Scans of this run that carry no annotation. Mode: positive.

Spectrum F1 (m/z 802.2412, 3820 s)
184.0046 1000;
185.0163 106;
660.7947 57;
661.7895 252;
741.7615 30;
759.6879 31;
783.6357 54

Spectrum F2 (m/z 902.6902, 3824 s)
183.9405 1000;
592.4943 92;
603.5947 35;
709.0379 27;
717.7872 25;
719.7176 50;
761.6463 187;
815.6152 23;
841.5565 65;
842.5815 325;
843.6234 195;
844.8002 38;
858.9387 23;
866.8397 23;
883.8599 59;
884.8022 125;
885.7960 45

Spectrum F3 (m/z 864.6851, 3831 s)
146.9816 31;
184.0730 151;
680.6292 25;
681.6349 194;
682.6411 9;
804.6245 6;
805.6268 78;
864.6870 1000

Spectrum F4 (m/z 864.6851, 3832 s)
183.9965 32;
680.8256 25;
681.8447 68;
804.7653 484;
805.7254 1000;
806.3759 25

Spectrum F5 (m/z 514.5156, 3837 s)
187.0313 48;
219.1028 40;
267.1803 55;
283.2132 52;
291.1363 57;
320.0894 38;
327.2384 39;
395.0401 50;
441.2968 42;
454.2832 63;
455.1960 70;
456.1224 67;
457.2423 45;
458.4217 61;
482.3346 37;
496.3972 514;
497.4863 1000;
498.3991 81

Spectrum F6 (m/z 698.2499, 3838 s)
147.0653 206;
149.0445 343;
167.0551 25;
207.0318 304;
209.0111 39;
221.0839 1000;
225.0423 451;
239.0944 204;
281.0503 418;
295.1024 325;
299.0607 195;
313.1122 21;
341.0168 23;
355.0687 83;
369.1209 143

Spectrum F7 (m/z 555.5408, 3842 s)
145.0672 18;
173.0168 71;
201.0085 257;
202.0060 41;
203.0038 9;
219.0992 23;
243.1626 19;
244.1693 12;
467.0714 12;
495.3661 31;
496.7853 12;
497.4762 14;
519.7004 12;
536.8483 13;
537.5087 90;
538.5787 74;
546.9055 30;
555.5485 1000

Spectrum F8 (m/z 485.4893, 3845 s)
96.9923 833;
123.0402 849;
174.8783 755;
201.9768 845;
253.1356 689;
253.3186 777;
308.0841 759;
326.1145 821;
347.7177 699;
353.1914 782;
364.1070 785;
411.2307 1000;
420.6586 721;
439.3867 942

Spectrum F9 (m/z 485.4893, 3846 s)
149.1226 72;
253.1111 78;
255.2588 73;
297.1909 87;
335.2831 97;
353.2821 139;
397.4368 116;
405.1823 72;
407.3712 87;
411.2909 209;
425.3590 188;
427.3433 244;
429.3734 97;
442.4213 79;
449.4691 128;
467.3789 1000;
468.3561 598;
476.7150 130

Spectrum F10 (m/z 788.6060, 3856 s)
184.0192 1000;
603.5984 157;
646.7159 22;
647.6971 109;
729.5623 25;
769.7474 31;
770.7869 46

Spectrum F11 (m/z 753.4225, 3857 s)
339.9899 221;
361.3610 374;
379.3661 1000;
734.7712 25;
735.7869 76;
736.4128 248

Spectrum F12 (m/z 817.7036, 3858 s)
184.0205 1000;
185.0211 118;
186.0111 38;
799.8289 152

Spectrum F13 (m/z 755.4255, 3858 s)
340.0683 167;
341.0429 93;
342.0326 219;
361.4084 425;
362.4244 181;
363.4421 304;
379.4227 1000;
380.4240 576;
381.4241 660;
393.4100 50;
571.7738 31;
631.3752 31;
695.5229 124;
696.6251 74;
711.7415 71;
737.0799 80;
737.8658 239;
738.4937 543

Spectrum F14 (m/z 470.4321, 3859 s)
469.5341 140;
470.5583 1000

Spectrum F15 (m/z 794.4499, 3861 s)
97.1005 21;
120.9657 50;
124.9994 27;
146.9812 125;
164.0076 100;
184.0726 1000;
307.2983 36;
589.5557 30;
611.5389 29;
631.5995 37;
653.5927 35;
735.5275 140;
751.5576 103

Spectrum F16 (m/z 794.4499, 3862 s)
183.9797 234;
264.2484 23;
427.4266 23;
521.5322 36;
611.6389 30;
614.7350 37;
631.6874 28;
647.7927 30;
653.6330 199;
669.7750 75;
670.7207 55;
671.6684 29;
734.6192 81;
735.6126 1000;
751.6098 685;
775.8574 58;
776.7719 69;
777.6853 47

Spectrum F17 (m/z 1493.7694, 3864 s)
617.4277 146;
621.6095 149;
747.8922 158;
847.6680 163;
862.6764 190;
875.5728 234;
877.7631 256;
891.6559 1000;
893.6759 351;
898.9475 145;
919.5474 336;
920.4303 146;
921.7260 195;
1010.9198 170;
1124.7181 225;
1458.1691 165;
1475.5148 376;
1476.2010 398

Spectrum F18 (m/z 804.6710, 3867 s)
124.9995 31;
184.0727 1000;
185.0763 199;
186.0770 63;
804.6731 66

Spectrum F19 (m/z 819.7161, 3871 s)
184.0325 1000;
185.0175 266;
185.9859 94;
634.7372 25;
759.7407 23;
760.6794 23;
801.8093 144

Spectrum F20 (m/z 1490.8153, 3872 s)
563.5303 178;
594.9307 189;
826.7335 200;
832.0057 343;
840.9253 299;
873.4381 514;
874.5465 960;
899.5391 627;
900.5138 975;
904.7430 170;
926.7648 161;
954.5995 196;
1012.1042 243;
1122.7510 288;
1125.0260 172;
1210.6125 1000;
1236.7029 701;
1473.4478 293

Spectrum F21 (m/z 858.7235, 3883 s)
183.9607 203;
385.2909 43;
474.3666 242;
483.2947 35;
496.2885 86;
659.6676 75;
673.7018 108;
696.7274 47;
717.6598 156;
735.6951 56;
771.5913 121;
798.6823 153;
799.5920 81;
800.8530 75;
815.5994 1000;
816.6397 178;
840.6553 420;
841.7643 71

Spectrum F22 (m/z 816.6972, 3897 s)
184.0061 891;
185.0218 108;
631.6540 28;
675.7277 1000;
692.7677 52;
757.6222 32;
798.7775 196;
799.7670 25

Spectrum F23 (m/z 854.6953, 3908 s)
183.9785 1000;
185.0245 29;
592.6246 22;
655.6230 36;
712.7732 25;
713.7046 914;
794.7464 91;
795.8094 116;
796.7791 22;
836.0047 28;
836.9251 50;
837.7859 20

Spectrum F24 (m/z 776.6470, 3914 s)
184.0164 1000;
184.9613 48;
385.4111 35;
390.3201 35;
392.3721 115;
577.6658 40;
591.6833 104;
635.6657 30;
652.7663 26;
733.6518 24;
758.7612 54

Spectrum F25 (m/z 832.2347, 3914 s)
147.0653 162;
149.0444 283;
184.0727 139;
207.0317 104;
221.0838 560;
225.0423 154;
239.0944 118;
266.9983 186;
281.0501 571;
285.0087 180;
299.0605 270;
326.9645 100;
341.0166 332;
344.9752 68;
355.0686 1000;
359.0273 153;
400.9832 152;
415.0352 240

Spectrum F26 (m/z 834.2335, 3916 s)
147.0652 222;
149.0443 407;
221.0836 693;
225.0420 170;
266.9981 188;
281.0499 564;
282.0506 203;
283.0471 210;
285.0083 182;
299.0601 285;
341.0164 293;
342.0169 166;
343.0142 167;
355.0684 1000;
356.0693 477;
357.0664 654;
415.0356 168;
417.0333 174

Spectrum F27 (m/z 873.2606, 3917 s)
183.9832 523;
185.0786 204;
488.3798 84;
593.2043 106;
599.6063 957;
619.0934 144;
687.8081 457;
688.7465 94;
754.6780 78;
771.6502 72;
812.7178 198;
813.7063 1000;
814.7422 438;
830.8563 165;
837.1520 105;
854.8519 724;
855.7346 571;
856.6395 112

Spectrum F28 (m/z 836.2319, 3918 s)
281.0114 154;
282.0261 105;
283.0211 193;
355.0405 422;
356.0793 445;
357.0524 1000;
358.0551 380;
359.0623 314;
431.1084 139;
448.3693 101;
476.4337 188;
505.1484 154;
507.1154 94;
776.6730 204;
777.6555 203;
792.6636 747;
793.6625 269;
818.9594 141

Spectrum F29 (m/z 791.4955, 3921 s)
183.9978 242;
185.0175 34;
322.0239 214;
417.5059 498;
435.4642 1000;
605.6711 120;
606.6354 876;
645.7117 120;
648.7629 53;
649.7376 216;
650.6969 152;
667.7018 170;
671.6951 62;
693.7202 103;
731.6014 63;
772.7270 82;
773.9206 172;
774.7045 101

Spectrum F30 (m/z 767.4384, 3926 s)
184.0071 257;
339.9940 180;
375.3816 311;
393.3959 882;
620.7244 456;
626.6680 334;
642.7416 470;
643.7748 167;
646.6757 220;
647.7434 676;
668.7387 311;
669.6731 921;
707.5635 1000;
708.6967 886;
711.7755 200;
748.7199 172;
749.7327 617;
750.5308 348

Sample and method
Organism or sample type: Homo sapiens
Instrument: LTQ Orbitrap Velos
Treatment: MERS-CoV delta35 mutant infection
Time: 12 hours
Method: lipidomics, positive mode
Material: Calu-3 2B4 cells
Project: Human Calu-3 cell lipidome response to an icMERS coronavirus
